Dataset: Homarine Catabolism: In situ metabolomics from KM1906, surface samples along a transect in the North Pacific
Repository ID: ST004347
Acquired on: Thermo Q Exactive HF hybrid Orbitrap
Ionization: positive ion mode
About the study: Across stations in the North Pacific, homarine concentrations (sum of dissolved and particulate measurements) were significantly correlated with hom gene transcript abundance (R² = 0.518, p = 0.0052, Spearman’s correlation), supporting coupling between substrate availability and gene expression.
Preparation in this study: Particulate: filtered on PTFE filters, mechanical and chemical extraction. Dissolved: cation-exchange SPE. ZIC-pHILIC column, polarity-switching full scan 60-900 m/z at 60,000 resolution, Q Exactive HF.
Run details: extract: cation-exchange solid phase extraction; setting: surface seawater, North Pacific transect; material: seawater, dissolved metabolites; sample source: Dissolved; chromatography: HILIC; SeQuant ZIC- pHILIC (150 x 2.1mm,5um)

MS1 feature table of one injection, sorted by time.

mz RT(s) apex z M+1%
226.035 601 1.6e4 - -
360.852 602 1.6e4 - -
219.936 602 1.6e4 - -
110.060 603 2.1e4 - -
291.069 603 1.9e4 - -
140.126 603 1.6e4 - -
60.058 604 5.2e4 - -
224.113 604 2.9e4 - -
253.005 604 2.8e4 - -
147.076 604 2.1e4 - -
164.971 604 1.6e4 - -
180.982 604 1.6e4 - -
136.112 604 1.5e4 - -
200.968 605 2.6e4 - -
239.026 605 2.4e4 - -
73.040 605 1.5e4 - -
160.023 606 1.8e4 - -
268.118 606 1.8e4 - -
354.940 606 1.7e4 - -
378.906 606 1.7e4 - -
430.025 606 1.6e4 - -
114.055 606 1.6e4 - -
71.050 606 1.5e4 - -
183.161 607 3.2e4 - -
154.050 607 2.9e4 - -
105.034 607 2.2e4 - -
165.058 607 1.9e4 - -
436.342 607 1.7e4 - -
202.180 607 1.6e4 - -
182.118 607 1.6e4 - -
318.896 608 1.6e4 - -
381.298 608 1.6e4 - -
96.033 608 1.5e4 - -
202.108 609 1.6e4 - -
257.037 610 2.1e4 - -
243.109 610 1.5e4 - -
139.076 610 1.5e4 - -
291.965 611 1.7e4 - -
357.099 611 1.7e4 - -
106.053 611 1.5e4 - -
124.100 612 2.0e4 - -
204.123 613 1.6e4 - -
230.085 613 1.5e4 - -
195.077 614 6.4e4 1 23
102.067 614 1.7e4 - -
322.867 614 1.6e4 - -
73.085 614 1.6e4 - -
218.139 614 1.5e4 - -
98.061 615 2.0e4 - -
156.052 615 1.6e4 - -
106.066 615 1.5e4 - -
230.916 615 3.3e4 - -
205.068 615 2.4e4 - -
329.134 615 2.0e4 - -
115.087 615 1.8e4 - -
314.147 615 1.8e4 - -
122.072 615 1.8e4 - -
221.027 615 1.6e4 - -
199.046 616 3.3e4 - -
284.295 616 1.7e4 - -
157.097 616 1.6e4 - -
160.037 617 1.6e4 - -
159.077 618 2.7e4 - -
123.056 618 1.5e4 - -
90.056 619 6.0e4 - -
162.076 619 4.6e4 - -
188.027 619 2.2e4 - -
203.103 620 3.1e4 - -
200.092 621 2.0e4 - -
164.981 621 1.9e4 - -
155.118 621 1.6e4 - -
128.071 621 1.5e4 - -
213.160 621 1.5e4 - -
141.955 623 7.4e4 - -
112.095 623 1.6e4 - -
367.072 623 1.5e4 - -
319.930 624 1.7e4 - -
186.197 624 1.5e4 - -
177.064 625 2.4e4 - -
140.107 625 1.6e4 - -
101.108 626 4.0e4 - -
163.937 626 2.3e4 - -
164.092 626 2.2e4 - -
173.129 626 2.0e4 - -
176.128 627 2.8e4 - -
398.913 627 2.2e4 - -
196.976 627 2.2e4 - -
210.930 627 1.9e4 - -
476.891 627 1.9e4 - -
318.896 627 1.6e4 - -
120.066 628 7.6e4 - -
158.081 628 1.8e4 - -
136.950 628 1.8e4 - -
95.019 629 1.9e4 - -
267.002 629 1.8e4 - -
118.998 629 1.6e4 - -
266.101 630 2.4e4 - -
223.037 630 2.0e4 - -
354.939 630 1.9e4 - -
680.481 630 1.8e4 - -
